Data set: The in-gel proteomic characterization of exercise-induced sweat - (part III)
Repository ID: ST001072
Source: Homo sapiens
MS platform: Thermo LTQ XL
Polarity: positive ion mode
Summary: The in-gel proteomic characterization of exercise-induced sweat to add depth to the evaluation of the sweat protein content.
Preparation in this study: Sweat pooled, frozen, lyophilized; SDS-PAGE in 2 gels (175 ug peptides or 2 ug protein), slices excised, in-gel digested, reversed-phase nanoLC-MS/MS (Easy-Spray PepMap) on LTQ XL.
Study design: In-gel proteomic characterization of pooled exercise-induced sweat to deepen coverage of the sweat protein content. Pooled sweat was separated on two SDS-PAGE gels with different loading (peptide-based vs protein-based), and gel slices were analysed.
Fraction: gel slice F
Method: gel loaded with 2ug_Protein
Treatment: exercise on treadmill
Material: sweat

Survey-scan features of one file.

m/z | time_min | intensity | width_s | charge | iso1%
851.160 | 46.44 | 5.9e4 | 48 | - | -
1063.752 | 46.44 | 3.1e4 | 56 | - | -
1093.678 | 46.44 | 2.6e4 | 89 | - | -
947.157 | 46.44 | 2.5e4 | 88 | - | -
865.788 | 46.44 | 2.1e4 | 72 | - | -
1093.880 | 46.44 | 1.7e4 | 89 | - | -
552.276 | 46.44 | 1.2e4 | 97 | - | -
1215.523 | 46.57 | 4.4e4 | 65 | 2 | 115
922.477 | 46.57 | 3.8e4 | 65 | - | -
1093.077 | 46.57 | 3.4e4 | 72 | - | -
1147.091 | 46.57 | 2.5e4 | 97 | - | -
892.001 | 46.57 | 2.1e4 | 65 | - | -
891.807 | 46.57 | 1.9e4 | 130 | - | -
952.950 | 46.57 | 1.6e4 | 48 | - | -
809.065 | 46.57 | 1.4e4 | 57 | - | -
357.066 | 46.57 | 1.3e4 | 724 | - | -
1174.758 | 46.70 | 6.0e4 | 32 | - | -
921.810 | 46.70 | 3.1e4 | 49 | - | -
1216.272 | 46.70 | 2.6e4 | 48 | - | -
797.272 | 46.70 | 2.1e4 | 97 | - | -
809.185 | 46.70 | 1.8e4 | 65 | - | -
1139.089 | 46.70 | 1.7e4 | 139 | - | -
1215.772 | 46.84 | 4.1e4 | 32 | - | -
947.490 | 46.84 | 2.5e4 | 73 | - | -
940.609 | 46.84 | 2.2e4 | 32 | - | -
1106.823 | 46.84 | 1.5e4 | 74 | - | -
809.735 | 46.84 | 1.2e4 | 65 | - | -
1001.499 | 46.84 | 1.1e4 | 49 | - | -
1036.556 | 46.84 | 9.3e3 | 57 | - | -
1041.345 | 46.97 | 7.7e4 | 24 | - | -
1109.190 | 46.97 | 4.7e4 | 24 | - | -
1047.550 | 46.97 | 3.3e4 | 65 | - | -
1041.144 | 46.97 | 3.0e4 | 32 | - | -
1046.751 | 46.97 | 2.9e4 | 24 | - | -
1047.350 | 46.97 | 2.8e4 | 32 | - | -
798.129 | 46.97 | 2.4e4 | 57 | - | -
1050.949 | 46.97 | 2.3e4 | 65 | - | -
940.809 | 46.97 | 1.9e4 | 57 | - | -
992.713 | 46.97 | 1.7e4 | 72 | - | -
937.154 | 46.97 | 1.6e4 | 97 | - | -
